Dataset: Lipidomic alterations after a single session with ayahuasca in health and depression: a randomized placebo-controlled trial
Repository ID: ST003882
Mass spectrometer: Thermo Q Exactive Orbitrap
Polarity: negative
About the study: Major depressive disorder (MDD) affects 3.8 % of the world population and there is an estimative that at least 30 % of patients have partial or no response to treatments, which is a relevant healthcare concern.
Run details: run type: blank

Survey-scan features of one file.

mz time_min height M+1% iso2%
554.2807 13.54 2.7e5 - -
375.2023 13.54 2.6e5 - -
363.2027 13.54 2.3e5 - -
189.9795 13.55 4.1e5 - -
347.1710 13.55 2.7e5 - -
583.0292 13.55 2.4e5 - -
333.1554 13.55 2.2e5 - -
419.2287 13.55 2.2e5 - -
245.1030 13.55 2.1e5 - -
517.3012 13.57 3.5e5 - -
477.2706 13.57 3.0e5 - -
531.3173 13.57 2.8e5 - -
403.1969 13.57 2.5e5 - -
417.2494 13.57 2.4e5 - -
547.3120 13.57 2.3e5 - -
487.2909 13.57 2.2e5 - -
580.2976 13.57 2.1e5 - -
230.0281 13.57 2.0e5 - -
866.5895 13.57 1.9e5 - -
541.0038 13.57 1.8e5 - -
345.2283 13.57 1.8e5 - -
540.2657 13.57 1.8e5 - -
573.3640 13.57 1.7e5 - -
385.1871 13.57 1.7e5 - -
371.1709 13.57 1.7e5 - -
422.9359 13.57 1.4e5 - -
188.0102 13.57 1.3e5 - -
683.5940 13.58 4.5e5 - -
489.2704 13.58 3.7e5 - -
552.2661 13.58 3.2e5 - -
776.6150 13.58 3.2e5 - -
433.2442 13.58 3.0e5 - -
475.2545 13.58 3.0e5 - -
459.2600 13.58 3.0e5 - -
217.0204 13.58 2.9e5 - -
445.2440 13.58 2.6e5 - -
610.3070 13.58 2.5e5 - -
429.2491 13.58 2.5e5 - -
465.1894 13.58 2.4e5 - -
379.1974 13.58 2.4e5 - -
447.2234 13.58 2.3e5 - -
493.2610 13.58 2.3e5 - -
447.2602 13.58 1.9e5 - -
439.2099 13.58 1.8e5 - -
492.2451 13.58 1.8e5 - -
153.0919 13.58 1.7e5 - -
369.1916 13.58 1.6e5 - -
379.1530 13.58 1.4e5 - -
141.0226 13.59 4.2e5 - -
389.2180 13.59 3.8e5 - -
457.2809 13.59 2.4e5 - -
461.2758 13.59 2.0e5 - -
491.2865 13.59 2.0e5 - -
139.0765 13.59 1.2e5 - -
473.2755 13.60 3.7e5 - -
413.2182 13.60 2.5e5 - -
487.2543 13.60 2.4e5 - -
589.3586 13.60 1.8e5 - -
141.0611 13.60 1.7e5 - -
136.8630 13.62 4.6e5 - -
450.1981 13.62 2.9e5 - -
378.0582 13.62 2.3e5 - -
141.0622 13.62 1.8e5 - -
365.1370 13.62 1.6e5 - -
213.0769 13.62 1.5e5 - -
159.9756 13.62 1.4e5 - -
594.3130 13.63 2.5e5 - -
275.1501 13.63 2.0e5 - -
545.3332 13.63 1.6e5 - -
313.1295 13.63 1.3e5 - -
264.9461 13.64 4.3e5 - -
327.1805 13.64 1.6e5 - -
675.9951 13.64 1.5e5 - -
125.8999 13.65 3.2e5 - -
433.2076 13.65 2.4e5 - -
333.1554 13.65 1.8e5 - -
606.9855 13.65 1.8e5 - -
204.9933 13.65 1.4e5 - -
542.9909 13.65 1.4e5 - -
387.1658 13.65 1.3e5 - -
142.0120 13.65 1.3e5 - -
202.9969 13.66 3.6e5 - -
285.1348 13.66 1.2e5 - -
217.0856 13.68 3.7e5 - -
131.0713 13.68 1.9e5 - -
129.9757 13.68 1.8e5 - -
517.3010 13.68 1.7e5 - -
860.9927 13.68 1.3e5 - -
116.9209 13.68 9.5e4 - -
627.0177 13.69 1.4e5 - -
303.1449 13.69 1.1e5 - -
247.0135 13.71 2.2e5 - -
171.0274 13.71 2.0e5 - -
127.8973 13.71 1.8e5 - -
141.0244 13.71 1.6e5 - -
118.9695 13.71 1.3e5 - -
434.9327 13.71 1.1e5 - -
141.0113 13.73 3.6e5 - -
226.1450 13.73 1.1e5 - -
174.0018 13.74 2.8e5 - -
